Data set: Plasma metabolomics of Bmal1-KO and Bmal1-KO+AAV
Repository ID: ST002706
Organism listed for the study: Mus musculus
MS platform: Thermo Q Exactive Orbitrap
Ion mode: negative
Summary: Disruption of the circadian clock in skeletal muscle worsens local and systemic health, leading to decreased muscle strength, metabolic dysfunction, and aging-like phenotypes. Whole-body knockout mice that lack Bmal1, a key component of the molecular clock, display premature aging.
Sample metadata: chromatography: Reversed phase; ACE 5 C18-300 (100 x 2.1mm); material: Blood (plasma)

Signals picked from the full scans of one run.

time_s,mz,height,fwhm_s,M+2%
782,544.265,3.6e5,3,6
783,568.265,5.4e5,3,6
783,249.149,2.2e5,3,-
783,526.315,1.1e5,3,6
784,269.212,9.2e4,4,-
784,592.264,5.3e5,3,7
784,660.252,8.9e4,3,-
785,229.180,6.5e5,3,1
785,213.149,1.6e5,3,-
785,297.168,8.8e4,4,-
786,297.152,6.2e5,10,-
786,804.573,2.2e5,49,14
786,249.113,9.2e4,3,-
786,802.559,3.7e5,47,-
786,285.207,6.4e5,3,2
786,263.165,4.0e5,3,-
786,830.590,3.8e5,51,-
786,315.253,6.6e5,3,3
786,854.590,1.3e5,36,-
787,163.113,1.0e5,2,-
788,157.011,5.4e5,14,-
788,700.304,1.4e5,3,13
789,295.154,5.1e5,3,-
789,363.142,1.3e5,2,-
789,131.071,9.3e4,3,-
789,554.301,4.0e5,4,33
789,504.305,3.6e5,3,-
790,656.317,4.0e5,5,-
790,528.305,1.3e5,3,-
790,597.303,1.7e5,4,-
790,578.301,1.3e5,4,-
790,243.196,1.2e5,3,-
791,995.609,2.2e5,2,17
791,593.268,1.1e5,3,-
791,977.563,1.3e5,2,18
791,544.265,5.0e5,3,6
791,592.264,3.2e5,3,-
791,568.264,4.6e5,3,6
792,415.212,1.8e5,3,-
792,227.165,8.6e4,3,-
793,295.227,1.0e5,3,-
793,87.008,1.7e5,11,-
794,229.180,2.5e5,3,-
794,129.976,1.0e5,3,-
794,507.272,2.3e5,7,-
794,594.303,9.0e4,2,-
794,180.973,2.4e5,4,-
794,248.960,2.0e5,3,-
795,241.180,2.9e5,3,-
795,680.317,7.6e5,2,7
795,602.301,1.8e5,2,38
796,363.181,3.5e5,3,-
796,552.305,2.0e5,3,-
796,656.316,6.0e5,2,9
796,578.301,1.8e5,4,-
797,528.304,3.1e5,4,-
797,526.288,1.7e5,2,-
797,293.175,2.5e5,5,-
799,554.301,5.0e5,6,35
799,608.355,1.1e5,5,-
800,431.244,1.5e5,5,-
800,475.305,1.4e5,3,-
800,429.300,1.5e5,3,-
800,224.092,2.0e5,3,-
801,266.103,2.0e5,3,-
801,386.236,1.4e5,4,-
801,295.227,1.8e5,3,-
801,309.174,4.1e5,4,-
801,700.305,1.4e5,5,-
802,377.196,1.4e5,7,-
802,502.293,2.9e5,3,-
803,87.008,1.7e5,60,-
803,614.344,4.1e5,4,8
803,277.144,2.9e5,6,-
803,277.180,4.4e5,3,-
804,526.292,2.5e5,3,-
804,452.278,6.6e5,3,4
805,271.227,2.5e5,4,-
806,257.175,2.2e5,3,-
807,552.330,5.4e5,5,6
807,229.180,1.3e5,4,-
807,174.956,6.7e5,23,-
808,102.956,1.0e5,12,-
808,316.947,9.5e4,11,-
808,353.200,3.0e5,4,4
808,180.973,2.7e5,23,-
808,140.986,8.6e4,23,-
809,158.978,2.5e5,23,-
809,248.960,2.2e5,21,-
809,550.351,8.7e4,4,-
810,658.333,1.9e5,4,9
810,309.168,1.6e5,3,-
811,526.293,2.7e5,3,-
811,502.293,4.5e5,3,-
811,129.976,1.1e5,21,-
812,397.226,1.7e5,4,5
812,277.192,1.4e5,3,-
813,311.222,2.7e5,3,-
813,227.165,9.8e4,4,-
814,676.304,1.7e5,5,10
814,530.301,2.7e5,4,34
814,299.222,2.0e5,3,-
814,441.253,9.5e4,3,-
815,480.305,2.4e5,4,-
815,947.609,1.7e5,3,14
816,520.265,3.5e5,3,5
816,317.212,2.8e5,3,-
816,312.171,2.4e5,13,-
816,275.165,1.9e5,3,-
818,614.345,5.3e5,3,8
818,526.293,3.4e5,3,6
818,271.227,1.8e5,3,-
819,658.333,4.2e5,4,8
819,580.317,9.7e4,4,-
820,377.196,1.7e5,3,-
820,363.215,1.0e5,3,-
820,243.196,1.7e5,5,-
821,831.594,3.0e5,23,12
821,804.573,3.2e5,23,-
821,854.591,2.0e5,23,-
821,345.131,1.3e5,3,-
821,830.590,6.3e5,23,-
821,802.559,5.3e5,24,-
821,828.575,1.3e5,23,-
821,856.603,1.1e5,23,-
822,297.244,1.3e5,3,-
823,676.304,1.6e5,2,12
824,531.304,1.6e5,7,-
824,528.310,1.6e5,3,-
824,532.298,2.0e5,8,-
824,614.346,4.6e5,4,9
824,544.336,1.0e5,5,-
825,543.338,7.6e5,5,-
825,530.301,5.8e5,8,-
827,267.196,3.8e5,3,-
827,438.299,1.1e5,3,-
827,973.623,2.3e5,3,16
827,506.324,9.6e4,4,-
827,546.283,8.8e4,3,-
828,569.352,8.9e4,4,-
828,215.009,1.7e5,1,-
829,676.304,1.5e5,7,13
831,243.196,9.5e4,4,-
832,584.356,5.0e5,3,6
832,158.978,1.8e5,8,-
832,248.960,1.4e5,5,-
832,528.309,9.7e4,3,-
832,591.349,8.7e4,4,-
832,174.956,4.3e5,9,-
832,377.196,1.5e5,4,-
833,616.360,2.1e5,4,7
833,599.319,4.1e5,4,8
834,365.230,1.0e5,3,-
834,295.227,1.9e5,3,-
835,271.227,3.5e5,3,-
836,558.315,1.5e5,5,-
836,506.319,5.7e5,4,6
837,556.317,4.5e5,5,-
837,249.113,9.7e4,8,-
838,702.321,1.5e5,8,-
839,433.236,1.1e5,23,-
839,411.215,9.7e4,3,-
840,616.361,3.9e5,3,9
842,165.040,5.3e5,3,-
842,504.309,1.7e5,3,-
842,313.238,1.4e5,3,-
843,592.361,5.0e5,4,5
843,243.196,3.5e5,3,-
844,387.215,4.2e5,3,4
846,466.293,1.2e5,3,-
847,248.960,1.9e5,52,-
847,129.976,1.2e5,52,-
847,267.159,1.1e5,3,-
847,257.131,1.5e5,3,30
848,293.179,3.8e5,5,-
848,180.973,2.3e5,53,-
848,241.181,9.3e4,4,-
849,358.202,2.1e5,3,4
850,291.160,1.2e5,7,-
852,552.366,6.7e5,5,-
852,660.348,1.5e5,4,-
855,321.243,2.1e5,3,-
855,257.212,1.2e5,5,-
856,299.259,1.3e5,4,-
858,622.333,1.9e5,4,9
858,293.212,1.3e5,4,-
860,271.227,1.3e5,3,-
861,269.212,9.8e4,6,-
861,291.160,1.5e5,5,-
864,778.560,1.1e5,43,-
865,804.573,5.5e5,53,13
865,803.563,4.1e5,55,-
865,295.227,9.1e4,3,-
865,854.590,3.5e5,53,-
865,337.205,1.4e5,5,-
866,345.243,1.8e5,3,-
866,480.309,4.7e5,3,4
866,235.170,1.9e5,3,-
867,580.361,1.8e5,6,-
867,269.212,2.9e5,3,-
